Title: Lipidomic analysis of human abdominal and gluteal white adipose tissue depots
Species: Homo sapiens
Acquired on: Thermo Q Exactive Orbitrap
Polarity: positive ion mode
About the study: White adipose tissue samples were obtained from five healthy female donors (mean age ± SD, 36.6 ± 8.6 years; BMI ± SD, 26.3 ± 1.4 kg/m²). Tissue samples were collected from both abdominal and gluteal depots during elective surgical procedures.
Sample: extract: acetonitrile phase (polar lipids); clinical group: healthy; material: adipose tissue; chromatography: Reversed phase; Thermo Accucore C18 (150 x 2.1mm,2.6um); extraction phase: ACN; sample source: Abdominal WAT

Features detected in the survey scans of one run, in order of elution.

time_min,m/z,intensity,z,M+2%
1.12,362.2886,3.6e5,-,-
1.12,311.1852,3.2e5,-,-
1.12,448.2910,2.9e5,-,-
1.12,341.1964,2.7e5,-,-
1.12,328.2487,2.6e5,-,-
1.12,500.3095,2.4e5,-,-
1.12,340.2837,2.2e5,-,-
1.12,358.2959,2.1e5,-,-
1.12,371.3277,2.0e5,-,-
1.12,375.7674,1.9e5,-,-
1.12,571.3276,1.8e5,-,-
1.12,376.2699,1.6e5,-,-
1.16,251.2009,3.4e5,-,-
1.16,256.2638,3.2e5,-,-
1.16,406.7864,2.6e5,-,-
1.16,270.2151,1.7e5,-,-
1.16,325.2374,1.7e5,-,-
1.16,860.5953,1.6e5,-,-
1.16,274.2392,1.5e5,-,-
1.20,314.2694,4.7e5,-,-
1.20,316.2852,4.7e5,-,-
1.20,291.1947,2.0e5,-,-
1.20,293.2113,1.9e5,-,-
1.20,257.1850,1.5e5,-,-
1.20,258.2795,1.1e5,-,-
1.20,400.3067,9.9e4,-,-
1.25,395.2909,4.9e5,-,-
1.25,316.2657,4.6e5,-,-
1.25,343.2960,4.2e5,-,-
1.25,384.3115,3.3e5,-,-
1.25,290.2847,2.6e5,-,-
1.25,370.2960,1.6e5,-,-
1.25,275.2584,1.4e5,-,-
1.25,263.2013,1.3e5,-,-
1.25,270.3163,1.1e5,-,-
1.29,286.3108,3.6e5,-,-
1.29,324.2751,2.7e5,-,-
1.29,344.2799,2.1e5,-,-
1.29,271.1699,2.0e5,-,-
1.29,253.2168,2.0e5,-,-
1.29,299.2223,1.5e5,-,-
1.29,339.2529,1.3e5,-,-
1.29,358.2597,9.2e4,-,-
1.29,270.2437,9.0e4,-,-
1.29,289.2169,7.6e4,-,-
1.29,307.1898,7.0e4,-,-
1.29,280.8909,6.8e4,-,-
1.33,283.2274,3.4e5,1,-
1.33,328.2850,3.2e5,-,-
1.33,392.3533,3.0e5,-,-
1.33,257.1001,1.5e5,-,-
1.33,341.2693,1.5e5,-,-
1.33,267.9181,9.0e4,-,-
1.33,257.1373,5.7e4,-,-
1.33,289.1797,5.7e4,-,-
1.33,388.3065,5.3e4,-,-
1.33,656.5833,4.8e4,-,-
1.38,288.2904,5.8e5,-,-
1.38,253.1804,4.2e5,-,-
1.38,325.2013,3.9e5,-,-
1.38,414.2859,3.3e5,-,-
1.38,391.2101,3.1e5,-,-
1.38,372.1368,3.1e5,-,-
1.38,386.2545,1.6e5,-,-
1.38,385.3171,1.5e5,-,-
1.38,305.2102,1.5e5,-,-
1.38,343.1321,1.3e5,-,-
1.38,330.3008,1.1e5,-,-
1.38,356.2437,8.5e4,-,-
1.38,298.2464,8.5e4,-,-
1.38,337.2012,8.4e4,-,-
1.38,285.2429,8.3e4,-,-
1.38,346.2959,6.0e4,-,-
1.42,376.3066,3.6e5,1,-
1.42,360.3116,2.3e5,-,-
1.42,382.3172,2.3e5,-,-
1.42,332.2801,2.1e5,-,-
1.42,309.2061,2.1e5,-,-
1.42,337.2368,1.6e5,-,-
1.42,350.8931,1.2e5,-,-
1.42,453.3263,1.2e5,-,-
1.42,307.2265,9.7e4,-,-
1.42,352.3218,6.6e4,-,-
1.42,384.2753,6.3e4,-,-
1.42,280.2357,5.5e4,-,-
1.42,381.2629,5.4e4,-,-
1.47,325.1629,4.8e5,-,-
1.47,285.1858,1.1e5,-,-
1.47,309.2425,9.4e4,-,-
1.47,287.2007,8.0e4,-,-
1.47,615.4880,4.5e4,-,-
1.47,362.2545,3.9e4,-,-
1.52,315.1365,5.0e5,-,-
1.52,305.9127,1.3e5,-,-
1.52,344.3165,6.7e4,-,-
1.52,327.2169,5.0e4,-,-
1.52,286.9493,4.5e4,-,-
1.52,287.2420,4.1e4,-,-
1.52,652.4134,4.1e4,-,-
1.56,343.1548,5.6e5,-,-
1.56,351.2533,1.3e5,-,-
1.56,339.2171,1.1e5,-,-
1.56,652.3823,8.4e4,-,-
1.56,286.2746,6.4e4,-,-
1.56,420.8249,5.1e4,-,-
1.56,277.1287,3.9e4,-,-
1.60,398.3274,1.2e5,-,-
1.65,265.2169,2.7e5,-,-
1.65,293.1754,2.4e5,-,-
1.65,319.2256,1.6e5,-,-
1.65,353.2693,1.5e5,-,-
1.65,268.1995,1.0e5,-,-
1.65,384.3480,1.0e5,-,-
1.65,294.2433,9.8e4,-,-
1.65,306.2431,6.0e4,-,-
1.65,252.2175,5.0e4,-,-
1.65,493.1235,4.8e4,-,-
1.65,428.3382,4.5e4,-,-
1.65,396.3681,4.0e4,-,-
1.69,616.1781,2.8e5,1,-
1.69,660.4913,1.8e5,-,-
1.69,648.3872,1.2e5,-,-
1.69,390.3222,1.1e5,-,-
1.69,477.0974,1.0e5,-,-
1.69,499.0798,9.2e4,-,-
1.69,425.1357,9.0e4,-,-
1.69,415.1069,6.2e4,-,-
1.69,442.1258,5.9e4,-,-
1.69,291.2318,5.4e4,-,-
1.69,424.8374,4.8e4,-,-
1.69,261.2220,4.6e4,-,-
1.69,435.8712,3.9e4,-,-
1.74,269.2482,2.6e5,-,-
1.74,616.4645,2.6e5,-,-
1.74,311.2585,1.7e5,-,-
1.74,298.2747,8.4e4,-,-
1.74,323.2585,8.1e4,-,-
1.74,314.3059,6.8e4,-,-
1.74,368.3166,4.3e4,-,-
1.74,431.8588,4.2e4,-,-
1.74,382.8381,3.8e4,-,-
1.78,572.4378,3.3e5,-,-
1.78,356.3166,1.2e5,-,-
1.78,418.8810,9.9e4,-,-
1.78,304.8961,7.7e4,-,-
1.78,358.3325,5.0e4,-,-
1.78,412.3430,4.3e4,-,-
1.78,654.5686,4.2e4,-,-
1.83,528.4118,4.2e5,-,-
1.83,328.3217,2.2e5,-,-
1.83,280.2641,1.8e5,-,-
1.83,542.3255,8.2e4,-,-
1.83,337.2745,8.0e4,-,-
1.83,486.8686,7.6e4,-,-
1.83,362.3271,7.5e4,-,-
1.83,287.2421,3.6e4,-,-
1.87,484.3856,4.3e5,-,-
1.87,314.3423,4.2e5,-,-
1.87,468.3908,4.0e5,-,-
1.87,296.2592,3.1e5,-,-
1.87,460.2947,2.6e5,-,-
1.87,504.3213,2.5e5,-,-
1.87,548.3476,2.4e5,-,-
1.87,415.3905,2.1e5,-,-
1.87,453.3471,1.9e5,-,-
1.87,592.3737,1.9e5,-,-
1.87,372.3116,1.5e5,-,-
1.87,532.3860,1.0e5,-,-
1.87,363.3110,7.3e4,-,-
1.92,420.3846,3.3e5,-,-
1.92,371.3276,2.5e5,-,-
1.92,255.2325,2.1e5,1,-
1.92,374.3274,1.2e5,-,-
1.92,430.8546,9.5e4,-,-
1.92,311.8692,7.1e4,-,-
1.92,369.3007,5.7e4,-,-
1.92,447.8448,5.6e4,-,-
1.92,425.3675,5.1e4,-,-
1.96,273.1856,4.8e5,-,-
1.96,440.3596,4.0e5,1,-
1.96,444.3333,9.8e4,-,-
1.96,333.2408,6.1e4,-,-
2.00,396.3331,4.4e5,-,-
2.00,370.2959,1.7e5,-,-
2.00,377.3106,3.7e4,-,-
2.05,352.3066,3.7e5,-,-
2.05,335.2799,2.1e5,-,-
2.05,718.5332,1.4e5,-,-
2.05,386.3274,9.8e4,-,-
2.05,400.3068,7.5e4,-,-
2.05,366.3011,6.4e4,-,-
2.09,498.4015,3.8e5,-,-
2.09,414.1839,2.2e5,-,-
2.09,674.5068,1.8e5,-,-
2.09,370.3324,1.3e5,-,-
2.09,468.3098,1.2e5,-,-
2.09,379.8567,6.5e4,-,-
2.09,456.1417,4.2e4,-,-
2.13,273.2544,5.7e5,-,-
2.13,454.3751,3.8e5,1,-
2.13,316.3218,1.5e5,-,-
2.13,766.5332,1.2e5,-,-
2.13,491.1131,7.5e4,-,-
2.13,372.1670,4.8e4,-,-
2.13,343.2488,4.4e4,-,-
2.13,507.1390,4.3e4,-,-
2.18,291.2537,5.6e5,1,-
2.18,305.2694,3.4e5,-,-
2.18,308.2802,3.4e5,-,-
2.18,722.5070,3.2e5,1,-
2.18,630.4805,2.2e5,-,-
2.18,322.2959,2.2e5,-,-
2.18,396.2756,1.1e5,-,-
2.18,568.3414,9.4e4,-,-
2.18,439.1515,8.4e4,-,-
2.18,513.0957,5.1e4,-,-
2.18,284.2956,3.8e4,-,-
2.22,783.4068,5.4e5,1,-
2.22,586.4537,3.1e5,1,-
2.22,354.3374,1.4e5,-,-
2.22,861.6001,3.7e4,-,-
2.27,348.2389,5.1e5,-,-
2.27,542.4276,3.6e5,1,-
2.27,494.3256,2.4e5,1,-
2.27,376.2704,2.3e5,-,-
2.27,271.1910,1.0e5,-,-
2.27,292.2851,6.4e4,-,-
2.27,624.4430,5.8e4,-,-
2.31,852.5704,2.2e5,-,-
2.31,441.3313,2.0e5,-,-
2.31,551.3972,1.6e5,-,-
2.31,499.4048,1.0e5,-,-
2.31,363.2512,7.8e4,-,-
2.31,602.4286,7.5e4,2,-
2.31,646.4543,4.1e4,-,-
2.31,307.2637,4.0e4,-,-
2.31,385.8129,3.8e4,-,-
2.36,762.4552,5.1e5,1,-
2.36,767.4116,3.9e5,1,-
2.36,808.5433,3.4e5,-,-
2.36,820.6012,1.7e5,-,-
2.36,790.4865,1.6e5,-,-
2.36,419.3172,1.6e5,-,-
2.36,305.2477,4.8e4,-,-
2.36,314.3060,3.7e4,-,-
2.40,776.5747,3.5e5,1,-
2.40,764.5170,3.5e5,-,-
2.40,507.3703,2.0e5,-,-
2.40,372.3482,1.3e5,-,-
2.40,325.2743,9.2e4,-,-
2.40,580.4167,8.2e4,2,-
2.40,446.3491,3.9e4,-,-
2.40,490.3759,3.9e4,-,-
2.44,732.5486,5.3e5,1,-
2.44,410.3486,3.0e5,-,-
2.44,287.2223,1.9e5,-,-
2.44,485.3586,1.7e5,2,-
2.44,400.3429,7.3e4,-,-
2.49,281.2958,4.4e5,-,-
2.49,720.4910,3.2e5,-,-
2.49,282.2799,2.0e5,-,-
2.49,463.3440,1.6e5,2,-
2.49,542.3233,8.8e4,-,-
2.49,373.9004,8.3e4,-,-
2.49,420.2961,4.0e4,-,-
2.49,331.0029,4.0e4,-,-
2.53,366.3223,1.7e5,-,-
2.53,324.2903,1.5e5,-,-
2.53,558.4029,1.1e5,2,-
2.53,486.3803,1.1e5,-,-
2.53,349.2957,9.1e4,-,-
2.53,293.2481,7.8e4,-,-
2.53,381.3414,5.3e4,-,-
2.53,442.1257,4.5e4,-,-
2.53,505.1288,4.1e4,-,-
2.58,397.2958,2.7e5,-,-
2.58,374.3636,2.3e5,-,-
2.58,329.2805,2.3e5,-,-
2.58,339.2901,1.9e5,-,-
2.58,676.4647,1.8e5,-,-
2.58,442.3537,1.6e5,-,-
2.58,511.3046,1.1e5,-,-
2.58,536.8928,7.4e4,-,-
2.58,750.4546,6.6e4,-,-
2.58,419.8192,6.1e4,-,-
2.58,271.1545,6.0e4,-,-
2.62,478.2942,4.1e5,1,-
2.62,482.3257,3.7e5,-,-
2.62,336.3115,3.4e5,-,-
2.62,319.2850,2.9e5,-,-
2.62,438.3227,2.6e5,-,-
2.62,514.3774,1.5e5,2,-
2.67,730.4656,5.8e5,-,-
2.67,735.4209,4.5e5,-,-
2.67,316.2854,2.5e5,-,-
2.67,307.1908,7.5e4,-,-
2.67,682.5997,4.0e4,-,-
2.67,311.9298,4.0e4,-,-
2.71,375.2514,3.1e5,-,-
2.71,331.2249,2.0e5,-,-
2.71,492.3650,1.4e5,2,-
2.71,326.2695,1.3e5,-,-
2.71,385.1790,1.3e5,-,-
2.71,613.4269,1.3e5,1,-
2.71,384.3116,1.2e5,-,-
2.71,560.4170,7.6e4,-,-
2.71,297.2068,6.2e4,-,-
2.71,453.1673,4.3e4,-,-
2.76,470.3517,1.8e5,2,-
2.76,311.2951,1.7e5,-,-
2.76,396.3682,4.1e4,-,-
2.80,342.3737,4.3e5,-,-
2.80,443.4217,4.0e5,1,-
2.80,749.4008,2.6e5,-,-
2.80,253.1804,2.4e5,-,-
2.80,448.3390,2.3e5,2,-
2.80,744.4452,2.1e5,1,-
2.80,426.3250,2.0e5,2,-
2.80,762.4545,1.8e5,-,-
2.80,450.3222,1.1e5,-,-
2.80,350.3061,9.2e4,-,-
2.80,878.6431,8.5e4,-,-
2.80,422.2910,6.8e4,-,-
2.80,437.8760,5.5e4,-,-
2.80,295.8841,4.9e4,-,-
2.84,834.6162,2.0e5,1,-
2.84,760.4753,1.9e5,-,-
2.84,732.4446,1.7e5,-,-
2.84,546.3571,1.2e5,-,-
2.84,600.5210,8.8e4,-,-
2.84,472.3644,7.3e4,-,-
2.84,358.8546,5.5e4,-,-
2.84,373.2961,5.3e4,-,-
2.84,507.1389,4.4e4,-,-
2.89,790.5898,4.2e5,1,-
2.89,497.4251,9.8e4,-,-
2.89,541.4516,5.3e4,-,-
2.89,358.1512,4.4e4,-,-
2.89,375.8448,4.0e4,-,-
2.93,400.3429,5.1e5,-,-
2.93,408.2307,4.0e5,1,-
2.93,728.4503,2.7e5,-,-
2.93,407.3375,1.8e5,-,-
2.93,429.3196,1.3e5,-,-
2.93,252.0506,8.0e4,-,-
2.93,453.3991,6.6e4,-,-
2.93,389.2549,5.8e4,-,-
2.93,482.8566,5.5e4,-,-
2.93,498.8429,5.3e4,-,-
2.93,629.5563,4.5e4,-,-
2.93,369.8882,4.1e4,-,-
2.98,259.1697,4.5e5,-,-
2.98,464.4109,3.2e5,-,-
2.98,581.4003,8.0e4,-,-
2.98,646.3814,6.1e4,-,-
2.98,493.1236,5.7e4,-,-
2.98,321.2412,5.2e4,-,-
2.98,401.1759,4.9e4,-,-
2.98,392.2886,4.4e4,-,-
3.02,346.3322,3.0e5,-,-
3.02,384.3478,1.1e5,-,-
3.02,414.8685,7.5e4,-,-
3.02,326.2332,4.3e4,-,-
3.07,426.3585,4.1e5,-,-
3.07,399.3587,1.3e5,-,-
3.07,298.2748,1.1e5,-,-
3.07,439.4266,8.0e4,-,-
3.11,333.3004,4.2e5,1,-
3.11,284.8705,1.5e5,-,-
3.11,640.3942,1.3e5,2,-
3.11,428.3751,1.2e5,-,-
3.11,498.9022,8.6e4,-,-
3.11,420.8859,7.6e4,-,-
3.11,560.8732,6.4e4,-,-
3.11,513.8900,5.2e4,-,-
3.11,545.4620,4.8e4,-,-
3.16,328.3579,2.7e5,-,-
3.16,356.9102,2.0e5,-,-
3.16,306.8524,2.0e5,-,-
3.16,400.1823,1.6e5,-,-
3.16,451.2314,1.4e5,-,-
3.16,290.8671,1.0e5,-,-
3.16,544.3393,9.9e4,-,-
3.16,356.3894,7.8e4,-,-
3.16,436.8714,7.1e4,-,-
3.16,489.3993,6.1e4,-,-
3.16,404.8200,6.1e4,-,-
3.16,294.9396,5.8e4,-,-
3.20,350.3271,5.8e5,1,-
3.20,395.4003,3.4e5,-,-
3.20,744.4450,1.8e5,-,-
3.20,306.3007,1.4e5,-,-
3.20,456.2310,1.0e5,-,-
3.20,491.3757,9.7e4,-,-
3.20,317.8862,8.7e4,-,-
3.20,441.8881,8.2e4,-,-
3.20,270.3161,7.0e4,-,-
3.20,252.2175,6.2e4,-,-
3.20,398.3638,6.1e4,-,-
3.20,368.2203,5.6e4,-,-
